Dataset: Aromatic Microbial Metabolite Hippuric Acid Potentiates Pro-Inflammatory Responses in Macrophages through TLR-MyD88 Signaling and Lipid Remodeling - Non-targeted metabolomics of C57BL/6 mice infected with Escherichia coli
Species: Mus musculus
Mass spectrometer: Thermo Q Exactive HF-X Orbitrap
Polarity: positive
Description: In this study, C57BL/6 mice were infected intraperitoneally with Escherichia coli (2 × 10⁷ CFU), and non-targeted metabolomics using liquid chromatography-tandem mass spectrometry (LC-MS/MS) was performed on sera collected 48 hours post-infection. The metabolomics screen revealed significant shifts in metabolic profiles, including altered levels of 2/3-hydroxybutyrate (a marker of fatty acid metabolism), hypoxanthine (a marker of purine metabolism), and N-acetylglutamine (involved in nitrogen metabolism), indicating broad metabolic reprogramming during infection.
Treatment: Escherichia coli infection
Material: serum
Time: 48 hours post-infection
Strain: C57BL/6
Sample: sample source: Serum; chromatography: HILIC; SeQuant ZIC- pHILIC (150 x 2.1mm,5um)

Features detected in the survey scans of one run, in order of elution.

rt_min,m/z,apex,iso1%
10.99,320.1095,5.1e5,-
11.01,144.9826,1.4e6,-
11.01,146.9808,5.9e5,-
11.01,740.8250,4.2e5,-
11.03,278.5731,1.3e6,18
11.03,741.2004,6.9e5,-
11.03,660.0571,6.6e5,-
11.03,697.4250,4.3e5,-
11.05,192.0330,4.3e5,-
11.05,697.3657,3.4e5,-
11.05,715.1455,2.9e5,-
11.07,280.9942,2.1e6,-
11.07,714.5600,1.0e6,-
11.07,370.0986,5.1e5,-
11.09,206.1524,2.5e6,26
11.09,263.0879,8.4e5,-
11.09,741.2630,5.8e5,-
11.09,741.3884,4.7e5,-
11.09,315.9424,4.3e5,-
11.09,697.6607,4.0e5,-
11.09,697.4830,3.9e5,-
11.09,245.0773,2.7e5,-
11.11,217.9983,5.9e6,-
11.11,714.8108,1.2e6,-
11.11,714.7274,1.1e6,-
11.11,176.9668,7.9e5,-
11.12,118.0866,5.7e6,-
11.12,199.9877,1.1e6,-
11.12,176.9682,8.8e5,-
11.12,660.1342,6.0e5,-
11.12,260.1974,5.6e5,-
11.12,176.9527,3.5e5,-
11.14,59.0607,5.3e6,-
11.14,249.0723,1.2e6,-
11.14,309.0030,4.8e5,-
11.14,194.0035,4.5e5,-
11.14,282.9918,3.8e5,-
11.14,230.9907,3.3e5,-
11.14,660.2113,3.1e5,-
11.14,296.0982,2.9e5,-
